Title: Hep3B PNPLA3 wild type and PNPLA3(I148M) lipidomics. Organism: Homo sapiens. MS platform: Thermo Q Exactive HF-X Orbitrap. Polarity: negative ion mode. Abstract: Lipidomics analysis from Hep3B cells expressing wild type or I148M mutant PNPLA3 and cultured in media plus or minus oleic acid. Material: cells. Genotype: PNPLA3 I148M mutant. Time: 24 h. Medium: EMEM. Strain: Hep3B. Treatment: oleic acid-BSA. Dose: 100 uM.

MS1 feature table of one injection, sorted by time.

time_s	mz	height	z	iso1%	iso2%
1175	221.154	6.0e4	-	-	-
1175	1294.125	4.0e4	-	-	-
1176	713.495	8.3e4	2	81	-
1176	457.388	6.7e4	-	-	-
1176	1585.950	5.7e4	1	87	-
1176	597.545	5.1e4	1	57	-
1176	329.233	4.1e4	-	-	-
1176	587.471	4.0e4	-	-	-
1177	1611.965	6.8e4	1	111	41
1177	623.598	4.7e4	-	-	-
1177	1095.853	4.1e4	1	73	-
1177	299.919	3.3e5	1	13	-
1177	290.865	4.7e4	-	-	-
1177	223.028	3.7e4	-	-	-
1178	1543.979	9.9e4	1	104	50
1178	569.514	8.5e4	-	-	-
1179	540.905	3.8e4	-	-	-
1179	788.544	3.8e4	-	-	-
1180	726.503	1.5e5	2	70	-
1180	296.893	5.8e4	-	-	-
1180	213.910	4.9e4	-	-	-
1180	243.946	3.7e4	-	-	-
1181	528.470	2.0e5	-	-	-
1181	471.404	6.8e4	-	-	-
1181	299.259	4.2e4	-	-	-
1181	714.498	4.1e4	-	-	-
1181	1503.009	3.8e4	-	-	-
1182	848.772	1.6e5	1	69	33
1182	219.878	1.3e5	-	-	-
1182	227.981	8.5e4	-	-	-
1182	1482.031	7.9e4	-	-	-
1182	248.984	7.7e4	-	-	-
1182	464.955	5.1e4	-	-	-
1182	328.998	4.0e4	-	-	-
1182	723.686	3.8e4	-	-	-
1182	506.982	3.7e4	-	-	-
1183	239.092	7.8e4	-	-	-
1183	498.153	5.6e4	-	-	-
1183	300.902	4.2e4	-	-	-
1183	265.950	4.1e4	-	-	-
1183	215.128	3.7e4	-	-	-
1184	248.945	2.9e5	-	-	-
1184	248.948	2.2e5	-	-	-
1184	249.032	2.1e5	-	-	-
1184	204.970	1.6e5	-	-	-
1184	210.969	4.8e4	-	-	-
1184	372.901	4.3e4	-	-	-
1184	401.083	4.0e4	-	-	-
1184	413.142	4.0e4	-	-	-
1184	504.865	3.6e4	-	-	-
1184	230.986	3.5e4	-	-	-
1185	1442.010	1.8e5	1	84	52
1185	1481.028	1.4e5	-	-	-
1185	248.980	9.9e4	-	-	-
1185	1415.995	7.2e4	1	88	36
1185	248.993	6.8e4	-	-	-
1185	650.654	6.6e4	-	-	-
1185	330.993	6.3e4	-	-	-
1185	248.714	5.6e4	-	-	-
1185	376.903	4.6e4	-	-	-
1185	831.596	4.2e4	-	-	-
1185	304.914	8.3e4	-	-	-
1185	228.963	3.9e4	-	-	-
1185	326.904	3.9e4	-	-	-
1185	248.150	3.7e4	-	-	-
1186	334.997	1.4e5	-	-	-
1186	949.750	1.2e5	1	52	-
1186	394.892	5.0e4	-	-	-
1187	446.906	2.2e5	-	-	-
1187	332.922	1.5e5	-	-	-
1187	1468.024	5.9e4	1	75	-
1187	525.470	5.1e4	-	-	-
1187	240.928	5.0e4	-	-	-
1187	291.033	3.9e4	-	-	-
1188	402.984	1.3e5	-	-	-
1188	248.941	8.1e4	-	-	-
1188	328.980	4.9e4	-	-	-
1188	1463.988	4.6e4	-	-	-
1188	431.030	4.4e4	-	-	-
1188	260.916	4.3e4	-	-	-
1188	412.388	4.0e4	-	-	-
1188	714.624	3.8e4	-	-	-
1188	330.036	3.8e4	-	-	-
1188	625.577	3.7e4	-	-	-
1188	436.877	3.6e4	-	-	-
1189	1294.125	1.1e5	1	85	37
1189	248.936	8.0e4	-	-	-
1189	308.916	6.5e4	-	-	-
1189	645.150	4.9e4	-	-	-
1189	757.646	4.2e4	-	-	-
1189	462.880	4.0e4	-	-	-
1189	232.914	3.8e4	-	-	-
1190	400.909	1.7e5	-	-	-
1190	238.931	1.4e5	-	-	-
1190	536.884	1.3e5	-	-	-
1190	510.881	5.4e4	-	-	-
1190	430.928	5.4e4	-	-	-
1190	396.968	5.4e4	-	-	-
1190	329.233	5.2e4	-	-	-
1190	556.881	4.9e4	-	-	-
1190	352.988	4.8e4	-	-	-
1190	435.894	4.5e4	-	-	-
1190	439.888	4.3e4	-	-	-
1191	504.936	2.0e5	-	-	-
1191	468.896	1.0e5	-	-	-
1191	580.575	8.3e4	-	-	-
1191	248.989	6.7e4	-	-	-
1191	248.926	5.4e4	-	-	-
1191	392.956	4.1e4	-	-	-
1191	203.928	4.0e4	-	-	-
1191	312.172	4.0e4	-	-	-
1191	716.616	3.8e4	-	-	-
1191	410.952	3.6e4	-	-	-
1192	588.897	1.4e5	-	-	-
1192	514.893	1.3e5	-	-	-
1192	374.906	1.1e5	-	-	-
1192	656.885	8.4e4	-	-	-
1192	793.629	7.1e4	-	-	-
1192	367.960	5.3e4	-	-	-
1192	604.871	4.3e4	-	-	-
1192	798.605	4.1e4	-	-	-
1193	813.597	1.6e5	-	-	-
1193	470.972	8.7e4	-	-	-
1193	859.587	4.8e4	-	-	-
1193	472.917	4.3e4	-	-	-
1193	498.916	4.0e4	-	-	-
1194	442.894	8.9e4	-	-	-
1194	667.623	7.8e4	-	-	-
1194	273.980	5.3e4	-	-	-
1194	369.965	4.6e4	-	-	-
1194	624.868	4.2e4	-	-	-
1194	593.588	1.8e5	1	52	-
1194	1406.002	5.2e4	-	-	-
1194	285.031	4.5e4	-	-	-
1195	249.036	1.8e5	-	-	-
1195	229.108	3.9e4	-	-	-
1196	727.510	1.1e5	2	61	-
1196	218.878	7.2e4	-	-	-
1196	297.243	3.8e4	-	-	-
1197	1479.011	2.1e5	1	100	-
1197	1403.994	1.4e5	1	78	-
1197	249.028	1.4e5	-	-	-
1197	220.877	1.2e5	-	-	-
1197	248.932	7.0e4	-	-	-
1197	965.736	6.6e4	-	-	-
1197	265.938	4.0e4	-	-	-
1197	226.971	4.0e4	-	-	-
1197	673.481	3.9e4	-	-	-
1197	326.904	3.7e4	-	-	-
1198	949.750	2.3e5	1	50	-
1198	222.878	1.6e5	-	-	-
1198	221.878	8.3e4	-	-	-
1198	248.984	8.3e4	-	-	-
1198	269.212	4.6e4	-	-	-
1198	215.005	4.4e4	-	-	-
1198	249.204	3.8e4	-	-	-
1198	514.454	3.6e4	-	-	-
1199	214.493	9.9e4	-	-	-
1199	1545.993	8.9e4	-	-	-
1199	356.144	6.6e4	-	-	-
1199	330.993	6.2e4	-	-	-
1199	651.630	4.0e4	-	-	-
1199	539.505	3.7e4	-	-	-
1199	302.831	3.6e4	-	-	-
1200	286.027	2.4e5	-	-	-
1200	216.879	1.0e5	-	-	-
1200	728.514	4.7e4	-	-	-
1200	271.228	4.7e4	-	-	-
1200	371.045	4.2e4	-	-	-
1200	440.889	4.2e4	-	-	-
1200	1456.922	4.0e4	-	-	-
1200	511.473	4.0e4	-	-	-
1200	290.865	3.9e4	-	-	-
1200	655.625	3.8e4	-	-	-
1200	410.966	3.7e4	-	-	-
1201	1478.007	2.3e5	-	-	-
1201	1482.038	1.5e5	1	54	35
1201	430.069	9.0e4	-	-	-
1201	294.179	6.3e4	-	-	-
1201	455.411	5.8e4	-	-	-
1201	297.059	4.7e4	-	-	-
1201	373.049	3.7e4	-	-	-
1201	312.172	3.6e4	-	-	-
1201	306.919	1.6e5	-	-	-
1201	1546.997	8.6e4	1	61	-
1201	1613.981	4.9e4	-	-	-
1201	315.254	4.7e4	-	-	-
1203	538.959	8.0e4	-	-	-
1203	333.938	7.0e4	-	-	-
1203	436.949	6.7e4	-	-	-
1203	737.581	6.0e4	-	-	-
1203	542.486	5.0e4	-	-	-
1203	436.877	3.9e4	-	-	-
1203	472.917	3.7e4	-	-	-
1203	462.323	3.6e4	-	-	-
1203	274.977	2.0e5	-	-	-
1203	813.598	1.4e5	-	-	-
1203	656.885	8.2e4	-	-	-
1203	608.607	6.3e4	-	-	-
1203	582.881	5.8e4	-	-	-
